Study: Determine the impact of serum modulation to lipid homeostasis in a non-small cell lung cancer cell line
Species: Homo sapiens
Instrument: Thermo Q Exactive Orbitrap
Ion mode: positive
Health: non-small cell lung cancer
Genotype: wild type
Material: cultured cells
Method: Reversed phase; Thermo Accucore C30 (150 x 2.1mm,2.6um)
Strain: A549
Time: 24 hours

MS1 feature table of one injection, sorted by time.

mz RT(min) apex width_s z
519.241 2.11 2.3e5 25 -
343.136 2.11 1.5e5 21 -
234.161 2.12 2.6e5 22 -
389.250 2.12 1.4e5 23 -
243.183 2.13 1.2e5 11 -
305.156 2.13 1.2e5 12 -
267.031 2.14 2.2e5 16 -
206.130 2.14 2.1e5 21 -
258.110 2.15 9.1e5 25 -
242.100 2.15 1.6e5 16 -
387.235 2.15 1.2e5 21 -
260.149 2.16 3.2e5 26 -
258.133 2.16 1.2e5 16 -
591.224 2.17 1.4e5 36 -
261.130 2.18 2.0e5 17 -
223.094 2.18 1.4e5 18 -
319.115 2.18 1.3e5 16 -
217.104 2.19 6.3e5 20 -
236.167 2.19 3.4e5 22 -
281.099 2.19 3.0e5 19 -
220.118 2.19 2.8e5 25 -
215.125 2.19 2.7e5 21 -
232.154 2.19 2.1e5 27 -
210.050 2.19 2.0e5 18 -
421.183 2.19 2.0e5 21 -
216.922 2.19 1.9e5 17 -
293.099 2.19 1.5e5 17 -
344.170 2.19 1.3e5 22 -
262.165 2.20 4.1e5 27 -
292.175 2.20 3.7e5 26 -
226.951 2.20 2.6e5 18 -
269.099 2.20 2.5e5 19 -
302.159 2.20 2.4e5 25 -
239.089 2.20 2.1e5 18 -
363.141 2.20 2.1e5 19 -
388.196 2.20 1.7e5 26 -
234.133 2.20 1.7e5 24 -
406.207 2.20 1.3e5 29 -
340.144 2.20 1.2e5 16 -
246.133 2.20 1.2e5 18 -
274.165 2.21 9.3e5 26 -
279.120 2.21 8.8e5 18 -
290.159 2.21 8.1e5 25 1
348.201 2.21 6.7e5 28 -
253.104 2.21 4.7e5 19 -
335.146 2.21 4.7e5 19 -
337.125 2.21 3.5e5 19 -
346.186 2.21 3.1e5 27 -
307.115 2.21 2.8e5 18 -
376.196 2.21 2.8e5 25 -
446.238 2.21 2.1e5 27 -
278.159 2.21 2.1e5 25 -
239.127 2.21 2.0e5 9 -
314.159 2.21 1.6e5 24 -
504.280 2.21 1.6e5 31 -
449.214 2.21 1.5e5 24 -
362.181 2.21 1.4e5 25 -
226.045 2.21 1.3e5 17 -
353.120 2.21 1.2e5 17 -
225.109 2.21 1.1e5 16 -
295.115 2.22 1.0e6 19 1
297.130 2.22 6.5e5 19 -
272.149 2.22 5.7e5 24 -
283.102 2.22 4.5e5 19 -
327.141 2.22 4.4e5 21 -
211.088 2.22 4.0e5 21 -
395.167 2.22 3.9e5 21 -
251.125 2.22 3.5e5 18 -
271.115 2.22 3.0e5 28 -
311.110 2.22 2.5e5 19 -
276.144 2.22 2.2e5 25 -
267.131 2.22 2.2e5 19 -
305.135 2.22 2.1e5 18 -
367.136 2.22 2.0e5 19 -
255.122 2.22 1.9e5 31 -
323.110 2.22 1.8e5 19 -
313.125 2.22 1.7e5 18 -
306.154 2.22 1.5e5 25 -
411.093 2.22 1.5e5 22 -
288.144 2.22 1.4e5 26 -
256.154 2.22 1.4e5 25 -
509.235 2.22 1.2e5 16 -
523.251 2.22 1.2e5 13 -
293.135 2.22 5.4e5 20 -
316.175 2.22 5.0e5 26 -
277.104 2.22 4.2e5 17 -
291.120 2.22 3.0e5 20 -
358.186 2.22 1.7e5 27 -
347.146 2.22 1.5e5 18 -
342.160 2.22 1.4e5 19 -
318.154 2.22 1.3e5 26 -
249.109 2.22 1.3e5 14 -
379.136 2.22 1.3e5 14 -
381.188 2.23 1.1e6 22 1
337.162 2.23 9.1e5 20 1
339.141 2.23 8.6e5 19 -
355.172 2.23 6.3e5 21 -
379.172 2.23 5.3e5 21 1
281.135 2.23 5.2e5 18 -
283.115 2.23 4.8e5 20 -
423.198 2.23 4.8e5 21 -
288.180 2.23 4.3e5 29 -
273.167 2.23 4.1e5 21 -
351.141 2.23 4.0e5 19 -
453.209 2.23 3.3e5 22 -
381.152 2.23 3.0e5 19 -
344.206 2.23 2.9e5 32 -
329.156 2.23 2.6e5 22 -
377.157 2.23 2.4e5 19 -
280.092 2.23 2.3e5 20 -
237.109 2.23 2.1e5 18 -
349.125 2.23 1.5e5 18 -
371.167 2.23 1.4e5 19 -
464.249 2.23 1.4e5 31 -
437.178 2.23 1.3e5 21 -
251.089 2.23 1.3e5 15 -
411.162 2.23 1.3e5 17 -
334.186 2.24 1.2e6 26 1
267.120 2.24 6.9e5 20 -
365.157 2.24 5.5e5 20 -
409.183 2.24 4.3e5 19 -
369.152 2.24 2.7e5 21 -
218.138 2.24 2.5e5 22 -
253.141 2.24 2.1e5 19 -
402.212 2.24 2.0e5 26 -
243.123 2.24 1.8e5 26 -
355.136 2.24 1.7e5 21 -
518.296 2.24 1.4e5 40 -
361.162 2.24 1.4e5 19 -
354.160 2.24 1.3e5 15 -
483.220 2.24 1.3e5 19 -
275.168 2.24 1.3e5 21 -
541.261 2.24 1.3e5 6 -
426.218 2.24 1.3e5 23 -
328.175 2.24 1.3e5 22 -
370.192 2.24 1.1e5 19 -
269.136 2.25 4.6e5 20 -
299.110 2.25 3.9e5 20 -
363.177 2.25 3.7e5 22 -
343.209 2.25 2.0e5 42 -
539.282 2.25 1.5e5 22 -
264.144 2.25 1.2e5 17 -
321.131 2.26 4.5e5 19 -
311.089 2.26 3.6e5 22 -
513.267 2.26 2.0e5 24 -
425.178 2.26 1.9e5 21 -
255.120 2.26 1.9e5 15 -
391.172 2.26 1.8e5 21 -
414.248 2.26 1.7e5 34 -
299.089 2.26 1.3e5 22 -
499.288 2.26 1.3e5 26 -
265.141 2.26 1.3e5 16 -
312.149 2.26 1.3e5 18 -
325.162 2.27 1.1e6 22 -
353.157 2.27 8.3e5 21 -
309.131 2.27 7.7e5 20 -
295.151 2.27 7.2e5 22 -
395.204 2.27 6.0e5 19 -
343.172 2.27 4.5e5 21 -
265.104 2.27 4.0e5 19 -
321.167 2.27 4.0e5 19 -
360.201 2.27 4.0e5 27 -
437.214 2.27 3.8e5 24 -
299.146 2.27 3.3e5 18 -
332.170 2.27 3.0e5 26 -
286.164 2.27 2.6e5 26 -
271.154 2.27 2.5e5 31 -
372.201 2.27 2.3e5 26 -
257.138 2.27 2.2e5 28 -
407.167 2.27 2.2e5 19 -
444.259 2.27 2.1e5 30 -
301.164 2.27 2.1e5 26 -
319.151 2.27 2.0e5 19 -
244.154 2.27 1.9e5 25 -
309.110 2.27 1.8e5 24 -
349.199 2.27 1.7e5 26 -
413.178 2.27 1.7e5 22 -
451.193 2.27 1.6e5 21 -
263.125 2.27 1.5e5 17 -
387.199 2.27 1.5e5 22 -
415.193 2.27 1.4e5 22 -
301.140 2.27 1.3e5 32 -
342.191 2.27 1.3e5 28 -
353.099 2.27 1.2e5 25 -
537.266 2.27 1.2e5 9 -
294.191 2.27 1.1e5 28 -
367.172 2.28 1.1e6 21 1
341.157 2.28 1.0e6 22 -
369.188 2.28 7.9e5 22 -
397.183 2.28 7.2e5 21 1
351.178 2.28 7.2e5 21 1
309.167 2.28 5.6e5 21 -
374.217 2.28 5.1e5 29 -
448.254 2.28 4.5e5 32 -
353.193 2.28 4.2e5 24 -
390.212 2.28 3.6e5 29 -
313.104 2.28 2.7e5 25 -
350.217 2.28 2.7e5 40 -
285.130 2.28 2.4e5 21 -
386.217 2.28 2.4e5 27 -
239.127 2.28 2.3e5 5 -
297.169 2.28 2.2e5 33 -
293.172 2.28 2.1e5 24 -
427.193 2.28 1.9e5 24 -
408.222 2.28 1.9e5 33 -
324.149 2.28 1.9e5 19 -
299.185 2.28 1.8e5 34 -
283.094 2.28 1.8e5 25 -
393.152 2.28 1.7e5 20 -
493.240 2.28 1.4e5 25 -
495.220 2.28 1.3e5 15 -
277.140 2.28 1.3e5 6 -
469.204 2.28 1.3e5 13 -
403.172 2.28 1.2e5 27 -
541.298 2.28 1.2e5 22 -
471.220 2.28 1.2e5 18 -
435.234 2.28 1.2e5 15 -
245.138 2.28 1.2e5 32 -
357.152 2.28 1.2e5 15 -
276.180 2.29 4.1e5 26 -
413.214 2.29 3.9e5 24 -
349.162 2.29 3.8e5 21 -
469.241 2.29 2.4e5 23 -
395.146 2.29 2.3e5 27 -
322.186 2.29 2.2e5 32 -
411.235 2.29 1.9e5 27 -
279.158 2.29 1.8e5 3 -
400.233 2.29 1.7e5 32 -
465.209 2.29 1.6e5 21 -
555.277 2.29 1.6e5 26 -
267.156 2.29 1.5e5 12 -
490.264 2.29 1.5e5 33 -
525.266 2.29 1.3e5 21 -
374.181 2.29 1.2e5 19 -
293.078 2.29 1.2e5 20 -
485.272 2.29 1.2e5 25 -
311.146 2.30 1.1e6 21 -
376.233 2.30 8.5e5 34 1
399.199 2.30 7.8e5 21 1
302.196 2.30 6.6e5 30 1
332.206 2.30 6.1e5 31 -
339.178 2.30 5.9e5 22 -
327.177 2.30 5.4e5 19 -
355.115 2.30 5.3e5 24 -
411.199 2.30 5.2e5 21 -
330.191 2.30 4.4e5 25 -
313.162 2.30 4.3e5 19 -
404.228 2.30 4.1e5 30 -
353.136 2.30 3.9e5 24 -
367.209 2.30 3.7e5 24 -
407.204 2.30 3.6e5 24 -
397.219 2.30 3.5e5 23 -
246.170 2.30 3.1e5 26 -
371.146 2.30 3.0e5 33 -
483.256 2.30 2.9e5 24 -
265.111 2.30 2.9e5 28 -
421.219 2.30 2.8e5 24 -
323.183 2.30 2.6e5 21 -
380.227 2.30 2.6e5 29 -
467.225 2.30 2.6e5 22 -
258.170 2.30 2.5e5 24 -
430.243 2.30 2.5e5 33 -
499.251 2.30 2.4e5 24 -
285.169 2.30 2.4e5 31 -
495.256 2.30 2.3e5 22 -
451.230 2.30 2.3e5 24 -
465.245 2.30 2.1e5 24 -
453.245 2.30 2.0e5 19 -
511.251 2.30 2.0e5 22 -
401.214 2.30 1.9e5 22 -
435.199 2.30 1.9e5 22 -
326.165 2.30 1.7e5 21 -
381.225 2.30 1.6e5 27 -
479.225 2.30 1.5e5 22 -
356.206 2.30 1.5e5 27 -
221.117 2.30 1.5e5 32 -
253.143 2.30 1.4e5 29 -
419.203 2.30 1.4e5 18 -
417.188 2.30 1.4e5 26 -
337.205 2.30 1.3e5 26 -
433.263 2.30 1.2e5 31 -
508.311 2.30 1.2e5 39 -
272.185 2.30 1.2e5 30 -
425.214 2.31 7.7e5 22 -
383.204 2.31 7.4e5 22 -
383.167 2.31 7.1e5 23 1
304.175 2.31 5.9e5 27 -
365.193 2.31 5.8e5 23 -
441.209 2.31 5.6e5 22 -
439.230 2.31 5.4e5 22 -
590.229 2.31 4.5e5 39 -
409.219 2.31 4.3e5 24 -
393.188 2.31 4.0e5 22 -
436.254 2.31 3.9e5 36 -
427.230 2.31 3.1e5 25 -
341.194 2.31 3.0e5 28 -
295.094 2.31 2.9e5 24 -
481.240 2.31 2.7e5 23 -
300.180 2.31 2.7e5 26 -
248.149 2.31 2.7e5 28 -
439.193 2.31 2.3e5 22 -
379.209 2.31 2.3e5 24 -
364.196 2.31 2.2e5 28 -
497.272 2.31 2.1e5 24 -
255.159 2.31 2.1e5 36 -
497.236 2.31 2.1e5 25 -
416.227 2.31 2.1e5 29 -
323.125 2.31 1.9e5 24 -
478.264 2.31 1.6e5 35 -
457.204 2.31 1.5e5 25 -
399.236 2.31 1.3e5 32 -
501.267 2.31 1.1e5 22 -
385.183 2.32 5.8e5 21 -
455.225 2.32 4.3e5 24 -
369.131 2.32 4.1e5 24 -
307.151 2.32 4.0e5 21 -
357.188 2.32 3.3e5 22 -
457.240 2.32 3.1e5 24 -
441.246 2.32 3.0e5 24 -
443.225 2.32 2.4e5 24 -
469.183 2.32 2.0e5 29 -
420.222 2.32 1.8e5 32 -
377.193 2.32 1.8e5 23 -
471.256 2.32 1.6e5 24 -
229.143 2.32 1.3e5 30 -
463.230 2.32 1.3e5 21 -
339.120 2.33 7.1e5 25 1
418.243 2.33 5.2e5 37 -
434.238 2.33 3.2e5 36 -
423.235 2.33 2.7e5 28 -
335.183 2.33 2.6e5 24 -
381.131 2.33 2.0e5 24 -
283.151 2.33 2.0e5 15 -
250.177 2.33 2.0e5 28 -
351.120 2.33 1.9e5 22 -
267.159 2.33 1.7e5 16 -
337.199 2.33 1.7e5 31 -
615.403 2.33 1.6e5 31 -
209.117 2.33 1.5e5 33 -
405.188 2.33 1.5e5 22 -
479.261 2.33 1.3e5 23 -
347.183 2.33 1.2e5 11 -
481.277 2.33 1.2e5 25 -
553.298 2.33 1.2e5 26 -
265.143 2.33 1.1e5 10 -
409.162 2.34 1.9e5 27 -
393.225 2.34 1.5e5 27 -
269.078 2.34 1.2e5 25 -
328.211 2.34 1.1e5 32 -
415.230 2.35 1.8e5 23 -
379.152 2.35 1.7e5 28 -
211.133 2.35 1.6e5 33 -
345.131 2.35 1.5e5 27 -
333.167 2.35 1.3e5 21 -
287.149 2.35 1.2e5 31 -
557.293 2.35 1.1e5 18 -
346.222 2.36 7.5e5 33 1
306.191 2.36 3.0e5 31 -
452.249 2.36 2.5e5 37 -
239.127 2.36 2.2e5 8 -
488.285 2.36 2.1e5 36 -
315.120 2.36 2.0e5 27 -
425.157 2.36 1.9e5 25 -
314.196 2.36 1.7e5 29 -
315.180 2.36 1.7e5 32 -
464.285 2.36 1.6e5 47 -
474.306 2.36 1.6e5 51 -
550.322 2.36 1.5e5 51 -
213.112 2.36 1.4e5 29 -
351.215 2.36 1.3e5 36 -
548.306 2.36 1.3e5 37 -
336.201 2.37 1.0e6 33 -
392.227 2.37 6.7e5 33 -
432.259 2.37 6.3e5 36 -
388.233 2.37 4.4e5 31 -
415.173 2.37 4.4e5 27 -
358.222 2.37 4.1e5 34 -
413.157 2.37 3.8e5 26 -
334.222 2.37 2.9e5 35 -
462.269 2.37 2.9e5 36 -
460.290 2.37 2.6e5 44 -
325.105 2.37 2.5e5 24 -
385.220 2.37 2.3e5 32 -
439.173 2.37 2.2e5 31 -
467.261 2.37 1.8e5 28 -
297.110 2.37 1.8e5 23 -
425.251 2.37 1.6e5 35 -
329.195 2.37 1.6e5 34 -
532.311 2.37 1.5e5 46 -
432.222 2.37 1.5e5 30 -
223.133 2.37 1.5e5 32 -
365.136 2.37 1.4e5 29 -
251.164 2.37 1.3e5 38 -
467.204 2.37 1.3e5 23 -
443.204 2.37 1.3e5 27 -
494.296 2.37 1.2e5 39 -
511.230 2.37 1.2e5 27 -
329.136 2.37 1.2e5 25 -
405.224 2.37 1.2e5 26 -
387.178 2.37 1.1e5 24 -
